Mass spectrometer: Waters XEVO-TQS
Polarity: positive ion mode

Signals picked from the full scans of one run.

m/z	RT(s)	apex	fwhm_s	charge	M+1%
431.940	225	7.8e5	13	-	-
269.999	228	2.6e6	51	-	-
267.503	228	2.1e6	57	-	-
267.823	228	2.0e6	92	-	-
304.883	228	1.5e6	57	-	-
366.587	228	1.4e6	60	-	-
179.939	228	1.1e6	47	-	-
163.553	228	1.1e6	38	-	-
395.007	231	3.0e6	60	-	-
367.100	231	2.3e6	28	-	-
146.655	231	1.1e6	32	-	-
465.864	231	1.0e6	19	-	-
394.751	234	2.8e6	60	-	-
394.943	234	2.7e6	123	-	-
394.687	234	2.3e6	152	-	-
366.651	234	1.8e6	47	-	-
366.907	234	1.7e6	66	-	-
118.875	234	1.6e6	54	-	-
118.939	234	1.6e6	57	-	-
396.287	234	1.2e6	28	-	-
428.612	234	1.2e6	41	-	-
422.659	234	8.9e5	25	-	-
270.063	237	2.1e6	63	-	-
149.983	237	1.4e6	28	-	-
367.228	237	1.2e6	28	-	-
466.120	240	1.2e6	82	-	-
117.467	240	1.0e6	38	-	-
138.590	240	9.6e5	41	-	-
422.275	244	2.5e6	76	-	-
395.071	244	2.5e6	76	-	-
358.650	244	1.4e6	60	-	-
341.688	244	8.2e5	22	-	-
421.955	247	2.8e6	38	-	-
395.327	247	1.6e6	63	-	-
164.129	247	1.5e6	25	-	-
119.323	247	1.1e6	28	-	-
336.696	247	1.0e6	19	-	-
150.047	247	8.9e5	44	-	-
492.748	250	1.0e6	41	-	-
359.163	250	9.8e5	25	-	-
396.095	250	8.5e5	44	-	-
361.403	250	8.4e5	19	-	-
422.211	253	2.4e6	73	-	-
253.037	253	1.4e6	82	-	-
139.230	253	1.2e6	25	-	-
199.910	253	1.0e6	28	-	-
341.752	253	9.3e5	28	-	-
313.717	253	9.0e5	35	-	-
421.699	256	3.0e6	41	-	-
268.079	256	2.3e6	76	-	-
366.844	256	2.2e6	82	-	-
250.796	256	2.2e6	108	-	-
252.589	256	1.9e6	82	-	-
250.604	256	1.7e6	92	-	-
138.782	256	1.1e6	85	-	-
181.860	256	9.7e5	16	-	-
395.135	259	3.1e6	66	-	-
251.117	259	2.1e6	38	-	-
422.339	259	1.5e6	41	-	-
162.273	259	1.3e6	32	-	-
465.864	259	1.1e6	60	-	-
146.783	259	8.2e5	44	-	-
268.207	263	1.3e6	44	-	-
181.988	263	1.0e6	32	-	-
422.787	263	8.3e5	32	-	-
271.983	263	7.3e5	22	-	-
250.924	266	1.8e6	44	-	-
250.540	266	1.6e6	35	-	-
267.439	266	1.3e6	63	-	-
269.039	266	1.0e6	35	-	-
123.612	266	9.9e5	35	-	-
269.871	269	2.3e6	44	-	-
336.888	269	1.2e6	44	-	-
163.553	269	1.1e6	16	-	-
422.915	269	1.0e6	41	-	-
358.522	269	7.6e5	28	-	-
310.004	269	6.4e5	22	-	-
358.842	272	1.4e6	66	-	-
178.467	272	1.2e6	70	-	-
268.655	272	1.1e6	35	-	-
361.147	275	1.2e6	38	-	-
181.796	275	1.1e6	22	-	-
179.747	275	8.1e5	16	-	-
269.359	275	7.6e5	19	-	-
395.455	275	7.4e5	25	-	-
270.191	275	7.4e5	19	-	-
267.375	275	6.7e5	25	-	-
268.911	278	1.4e6	41	-	-
350.777	278	1.2e6	22	-	-
465.928	278	1.1e6	54	-	-
359.034	278	6.6e5	19	-	-
336.952	282	1.2e6	28	-	-
268.847	282	1.2e6	44	-	-
385.790	282	1.1e6	16	-	-
466.056	282	1.0e6	82	-	-
466.312	282	7.9e5	60	-	-
431.748	285	8.0e5	25	-	-
432.196	285	7.5e5	22	-	-
250.348	285	7.5e5	16	-	-
396.159	288	9.0e5	19	-	-
466.248	288	7.8e5	25	-	-
359.227	291	7.2e5	19	-	-
358.906	294	1.6e6	32	-	-
252.397	294	8.9e5	38	-	-
179.939	294	6.7e5	28	-	-
180.195	297	1.1e6	47	-	-
251.181	297	6.0e5	35	-	-
199.910	301	1.1e6	32	-	-
119.195	301	8.5e5	22	-	-
366.523	304	9.6e5	25	-	-
366.459	304	9.6e5	35	-	-
279.344	307	1.4e6	41	-	-
422.787	307	9.4e5	25	-	-
139.166	307	8.5e5	44	-	-
304.115	307	8.1e5	35	-	-
367.228	310	1.7e6	13	-	-
180.067	310	1.7e6	35	-	-
163.681	310	1.5e6	25	-	-
395.711	313	1.1e6	28	-	-
395.391	313	1.1e6	44	-	-
146.719	313	6.5e5	54	-	-
182.564	313	5.9e5	16	-	-
165.153	316	2.9e6	47	-	-
182.692	316	9.1e5	25	-	-
179.875	320	1.9e6	19	-	-
492.876	320	7.9e5	32	-	-
395.967	320	7.0e5	22	-	-
146.847	320	6.0e5	25	-	-
164.769	323	4.0e6	16	-	-
164.897	323	2.9e6	60	-	-
165.217	323	2.8e6	41	-	-
123.612	323	1.8e6	22	-	-
165.345	323	1.7e6	38	-	-
165.857	323	1.6e6	16	-	-
182.948	323	1.4e6	57	-	-
466.312	323	1.3e6	22	-	-
123.676	323	1.3e6	44	-	-
124.316	323	9.6e5	28	-	-
119.067	326	1.7e6	47	-	-
395.775	326	9.4e5	19	-	-
183.972	326	8.0e5	19	-	-
428.932	326	7.0e5	28	-	-
164.833	329	2.3e6	44	-	-
278.512	329	7.6e5	28	-	-
182.820	332	1.2e6	35	-	-
492.684	332	7.5e5	28	-	-
164.961	335	3.0e6	44	-	-
164.705	335	3.0e6	41	-	-
183.204	335	1.5e6	35	-	-
183.140	339	1.5e6	41	-	-
123.740	342	3.2e6	19	-	-
123.932	342	2.8e6	35	-	-
165.025	342	2.8e6	44	-	-
178.851	342	2.6e6	41	-	-
164.577	342	1.9e6	51	-	-
162.145	342	1.8e6	41	-	-
184.036	342	1.2e6	38	-	-
123.548	342	1.1e6	38	-	-
366.907	342	9.6e5	92	-	-
198.502	345	3.6e6	35	-	-
182.180	345	3.3e6	35	-	-
165.089	345	2.9e6	41	-	-
181.604	345	2.5e6	38	-	-
180.387	345	2.1e6	38	-	-
123.868	345	1.9e6	44	-	-
144.927	345	1.7e6	73	-	-
165.281	345	1.6e6	32	-	-
252.973	345	1.4e6	22	-	-
180.003	345	1.4e6	51	-	-
164.513	345	1.4e6	63	-	-
182.628	345	1.3e6	13	-	-
185.188	345	1.0e6	32	-	-
255.469	348	4.6e6	22	-	-
199.462	348	4.4e6	25	-	-
256.557	348	4.2e6	22	-	-
199.270	348	4.2e6	41	-	-
181.860	348	4.0e6	22	-	-
257.005	348	4.0e6	25	-	-
171.810	348	3.9e6	22	-	-
181.924	348	3.7e6	16	-	-
140.766	348	3.5e6	28	-	-
213.544	348	3.4e6	22	-	-
255.405	348	3.3e6	35	-	-
98.265	348	3.3e6	19	-	-
141.214	348	3.3e6	22	-	-
140.382	348	3.1e6	25	-	-
171.746	348	3.1e6	25	-	-
200.294	348	3.0e6	19	-	-
256.365	348	3.0e6	19	-	-
140.702	348	3.0e6	35	-	-
140.958	348	3.0e6	28	-	-
97.497	348	2.9e6	28	-	-
182.116	348	2.8e6	32	-	-
171.554	348	2.8e6	28	-	-
214.888	348	2.7e6	19	-	-
214.184	348	2.6e6	22	-	-
171.490	348	2.5e6	25	-	-
139.358	348	2.5e6	32	-	-
315.957	348	2.4e6	25	-	-
164.641	348	2.4e6	57	-	-
297.330	348	2.3e6	16	-	-
338.680	348	2.2e6	25	-	-
414.594	348	2.2e6	25	-	-
123.804	348	2.2e6	35	-	-
158.817	348	2.1e6	22	-	-
124.124	348	2.1e6	47	-	-
372.860	348	2.1e6	25	-	-
257.261	348	2.1e6	22	-	-
372.732	348	2.1e6	19	-	-
144.031	348	2.0e6	25	-	-
161.569	348	1.9e6	47	-	-
143.647	348	1.8e6	22	-	-
141.918	348	1.7e6	44	-	-
182.244	348	1.7e6	32	-	-
142.046	348	1.7e6	22	-	-
124.060	348	1.7e6	60	-	-
162.273	348	1.7e6	47	-	-
255.341	348	1.7e6	16	-	-
296.690	348	1.6e6	22	-	-
185.124	348	1.6e6	25	-	-
288.689	348	1.6e6	25	-	-
315.765	348	1.6e6	35	-	-
172.834	348	1.5e6	28	-	-
330.871	348	1.4e6	19	-	-
372.796	348	1.4e6	22	-	-
250.476	348	1.4e6	32	-	-
254.765	348	1.4e6	35	-	-
171.426	348	1.4e6	32	-	-
141.726	348	1.3e6	19	-	-
172.642	348	1.3e6	35	-	-
366.715	348	1.3e6	57	-	-
141.982	348	1.3e6	16	-	-
214.504	348	1.2e6	35	-	-
180.067	348	1.2e6	41	-	-
142.110	348	1.2e6	44	-	-
219.048	348	1.1e6	25	-	-
166.690	348	1.1e6	28	-	-
267.631	348	1.0e6	54	-	-
213.928	351	4.6e6	22	-	-
213.864	351	4.6e6	25	-	-
257.197	351	4.4e6	16	-	-
256.173	351	4.3e6	32	-	-
141.086	351	4.3e6	13	-	-
140.830	351	4.2e6	25	-	-
256.493	351	4.1e6	22	-	-
297.395	351	4.1e6	19	-	-
214.120	351	4.0e6	28	-	-
257.069	351	3.9e6	28	-	-
172.066	351	3.8e6	19	-	-
158.304	351	3.6e6	22	-	-
139.294	351	3.5e6	25	-	-
171.682	351	3.4e6	25	-	-
140.574	351	3.2e6	19	-	-
171.938	351	3.2e6	25	-	-
141.022	351	3.1e6	25	-	-
141.150	351	3.1e6	22	-	-
257.133	351	3.1e6	22	-	-
181.796	351	3.1e6	25	-	-
256.429	351	3.0e6	22	-	-
414.658	351	2.9e6	25	-	-
184.932	351	2.9e6	22	-	-
171.874	351	2.8e6	22	-	-
254.957	351	2.7e6	22	-	-
172.194	351	2.7e6	25	-	-
182.052	351	2.6e6	41	-	-
214.632	351	2.5e6	32	-	-
279.088	351	2.5e6	32	-	-
181.539	351	2.4e6	22	-	-
213.416	351	2.3e6	32	-	-
199.334	351	2.3e6	22	-	-
199.398	351	2.2e6	38	-	-
158.753	351	2.1e6	19	-	-
214.760	351	2.0e6	32	-	-
214.696	351	2.0e6	19	-	-
330.807	351	2.0e6	19	-	-
158.945	351	2.0e6	25	-	-
372.604	351	1.9e6	28	-	-
330.743	351	1.9e6	25	-	-
159.073	351	1.9e6	28	-	-
372.540	351	1.9e6	19	-	-
214.952	351	1.8e6	28	-	-
158.369	351	1.8e6	25	-	-
372.476	351	1.8e6	22	-	-
140.510	351	1.8e6	22	-	-
257.709	351	1.7e6	25	-	-
162.209	351	1.7e6	44	-	-
158.881	351	1.7e6	28	-	-
246.572	351	1.7e6	19	-	-
268.783	351	1.6e6	35	-	-
214.440	351	1.6e6	19	-	-
215.080	351	1.6e6	25	-	-
179.811	351	1.5e6	32	-	-
330.487	351	1.5e6	16	-	-
184.868	351	1.5e6	28	-	-
250.668	351	1.5e6	51	-	-
173.090	351	1.5e6	16	-	-
141.790	351	1.5e6	16	-	-
372.412	351	1.5e6	22	-	-
315.829	351	1.5e6	19	-	-
373.052	351	1.4e6	25	-	-
184.740	351	1.4e6	28	-	-
144.159	351	1.4e6	32	-	-
331.063	351	1.3e6	22	-	-
298.995	351	1.3e6	16	-	-
183.012	351	1.3e6	70	-	-
161.441	351	1.3e6	13	-	-
414.338	351	1.3e6	13	-	-
289.073	351	1.3e6	13	-	-
141.854	351	1.2e6	35	-	-
180.131	351	1.2e6	51	-	-
182.884	351	1.1e6	60	-	-
296.562	351	1.1e6	44	-	-
338.936	351	1.1e6	13	-	-
200.742	351	1.1e6	22	-	-
217.896	351	1.0e6	41	-	-
250.604	351	9.8e5	44	-	-
150.175	351	9.8e5	60	-	-
98.777	351	9.5e5	22	-	-
298.227	354	4.3e6	22	-	-
213.992	354	4.2e6	28	-	-
256.621	354	4.2e6	25	-	-
199.526	354	3.5e6	41	-	-
171.618	354	3.3e6	28	-	-
414.722	354	3.3e6	16	-	-
161.825	354	3.1e6	35	-	-
140.638	354	3.0e6	25	-	-
138.462	354	3.0e6	38	-	-
213.480	354	2.9e6	25	-	-
414.914	354	2.7e6	19	-	-
181.668	354	2.5e6	32	-	-
181.732	354	2.5e6	25	-	-
414.850	354	2.4e6	16	-	-
414.466	354	2.2e6	19	-	-
178.595	354	1.9e6	47	-	-
414.530	354	1.9e6	22	-	-
298.739	354	1.8e6	19	-	-
414.786	354	1.8e6	22	-	-
158.689	354	1.8e6	22	-	-
330.935	354	1.6e6	19	-	-
298.355	354	1.5e6	35	-	-
180.259	354	1.5e6	25	-	-
143.711	354	1.5e6	19	-	-
296.946	354	1.4e6	19	-	-
414.402	354	1.4e6	22	-	-
144.799	354	1.4e6	47	-	-
145.055	354	1.4e6	70	-	-
297.074	354	1.2e6	60	-	-
99.097	354	1.2e6	25	-	-
250.796	354	1.1e6	38	-	-
315.573	354	1.1e6	22	-	-
204.775	354	1.1e6	28	-	-
298.483	354	1.0e6	13	-	-
254.637	354	1.0e6	19	-	-
338.616	354	9.6e5	22	-	-
200.934	354	7.6e5	25	-	-
198.566	358	3.6e6	35	-	-
181.411	358	3.3e6	28	-	-
140.894	358	3.3e6	25	-	-
214.248	358	2.4e6	32	-	-
316.021	358	2.0e6	19	-	-
254.509	358	2.0e6	28	-	-
254.829	358	2.0e6	22	-	-
215.016	358	1.9e6	25	-	-
143.775	358	1.8e6	22	-	-
215.144	358	1.7e6	13	-	-
372.668	358	1.6e6	25	-	-
217.704	358	1.5e6	32	-	-
298.803	358	1.5e6	22	-	-
255.021	358	1.4e6	35	-	-
217.832	358	1.3e6	22	-	-
296.498	358	1.3e6	41	-	-
254.893	358	1.2e6	41	-	-
288.945	358	1.2e6	38	-	-
254.701	358	1.1e6	44	-	-
184.804	358	1.1e6	44	-	-
217.768	358	1.1e6	28	-	-
172.898	358	9.7e5	25	-	-
161.953	361	3.3e6	51	-	-
172.002	361	3.2e6	32	-	-
256.301	361	2.7e6	28	-	-
144.095	361	2.6e6	32	-	-
172.130	361	2.3e6	35	-	-
298.291	361	2.3e6	25	-	-
172.706	361	2.1e6	22	-	-
214.824	361	1.9e6	32	-	-
179.747	361	1.8e6	54	-	-
143.903	361	1.7e6	25	-	-
143.967	361	1.7e6	19	-	-
158.625	361	1.6e6	28	-	-
296.754	361	1.4e6	22	-	-
172.962	361	1.4e6	32	-	-
250.860	361	1.3e6	51	-	-
330.999	361	1.3e6	13	-	-
216.808	361	1.3e6	19	-	-
296.882	361	1.2e6	22	-	-
268.847	361	1.1e6	28	-	-
179.683	361	1.1e6	13	-	-
315.701	361	1.1e6	38	-	-
315.637	361	8.5e5	22	-	-
161.889	364	2.6e6	44	-	-
